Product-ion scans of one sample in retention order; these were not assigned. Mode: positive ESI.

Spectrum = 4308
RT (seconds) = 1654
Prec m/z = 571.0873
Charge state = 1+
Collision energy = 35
m/e & Int. \\
271.113 & 0.23 \\
405.060 & 1.00 \\
406.090 & 0.12 \\
419.123 & 0.35 \\
437.103 & 0.22 \\
445.100 & 0.13 \\
483.157 & 0.06 \\
511.114 & 0.39 \\
512.207 & 0.08 \\
525.166 & 0.07 \\
529.120 & 0.77 \\
530.243 & 0.18 \\
543.184 & 0.06 \\
553.171 & 0.26 \\

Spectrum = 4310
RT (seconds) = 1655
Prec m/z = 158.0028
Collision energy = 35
m/e & Int. \\
95.002 & 0.02 \\
97.060 & 0.40 \\
107.061 & 0.25 \\
115.102 & 0.07 \\
117.020 & 1.00 \\
118.102 & 0.05 \\
128.983 & 0.04 \\
139.109 & 0.04 \\

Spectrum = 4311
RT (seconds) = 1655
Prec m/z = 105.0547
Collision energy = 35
m/e & Int. \\
87.109 & 1.00 \\

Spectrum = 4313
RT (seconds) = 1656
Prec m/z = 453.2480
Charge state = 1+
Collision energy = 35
m/e & Int. \\
151.082 & 0.11 \\
161.189 & 0.03 \\
163.150 & 0.03 \\
173.948 & 0.03 \\
179.132 & 0.15 \\
189.233 & 0.32 \\
197.170 & 0.69 \\
207.247 & 1.00 \\
234.893 & 0.04 \\
255.234 & 0.06 \\
273.204 & 0.78 \\
291.301 & 0.45 \\
369.299 & 0.18 \\
435.088 & 0.05 \\

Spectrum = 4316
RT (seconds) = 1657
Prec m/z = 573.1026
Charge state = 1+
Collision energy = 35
m/e & Int. \\
405.120 & 0.07 \\
419.123 & 0.02 \\
437.104 & 1.00 \\
438.086 & 0.22 \\
511.091 & 0.02 \\
529.152 & 0.04 \\
531.102 & 0.02 \\
553.120 & 0.02 \\

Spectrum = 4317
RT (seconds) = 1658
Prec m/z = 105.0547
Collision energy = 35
m/e & Int. \\
84.367 & 0.04 \\
87.095 & 1.00 \\
89.580 & 0.05 \\

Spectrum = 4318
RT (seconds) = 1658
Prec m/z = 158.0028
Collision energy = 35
m/e & Int. \\
107.119 & 0.25 \\
116.990 & 1.00 \\

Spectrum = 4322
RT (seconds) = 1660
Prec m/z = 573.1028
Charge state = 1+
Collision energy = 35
m/e & Int. \\
405.111 & 0.05 \\
437.143 & 1.00 \\
438.090 & 0.20 \\
529.099 & 0.02 \\

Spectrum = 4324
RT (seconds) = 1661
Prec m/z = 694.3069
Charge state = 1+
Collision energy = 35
m/e & Int. \\
266.184 & 0.15 \\
341.226 & 0.06 \\
410.048 & 0.06 \\
428.231 & 0.40 \\
446.235 & 0.39 \\
455.168 & 0.04 \\
553.208 & 0.06 \\
571.250 & 0.15 \\
589.211 & 1.00 \\
608.250 & 0.04 \\
632.170 & 0.05 \\
650.302 & 0.22 \\
657.859 & 0.05 \\
676.170 & 0.15 \\

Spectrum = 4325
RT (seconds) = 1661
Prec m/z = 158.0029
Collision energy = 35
m/e & Int. \\
107.084 & 0.25 \\
117.044 & 1.00 \\

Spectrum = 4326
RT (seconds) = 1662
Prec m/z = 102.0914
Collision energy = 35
m/e & Int. \\
92.102 & 0.44 \\
96.050 & 0.55 \\
97.884 & 0.56 \\
98.986 & 1.00 \\

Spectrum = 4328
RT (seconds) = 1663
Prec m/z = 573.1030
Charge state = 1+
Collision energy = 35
m/e & Int. \\
405.109 & 0.05 \\
437.140 & 1.00 \\
438.071 & 0.21 \\
529.125 & 0.03 \\

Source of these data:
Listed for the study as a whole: Physcomitrium patens, blank sample
Mass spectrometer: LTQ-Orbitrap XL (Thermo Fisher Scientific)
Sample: treatment: control; tissue: gametophore; organism: Physcomitrium patens; strain: Gransden
Study: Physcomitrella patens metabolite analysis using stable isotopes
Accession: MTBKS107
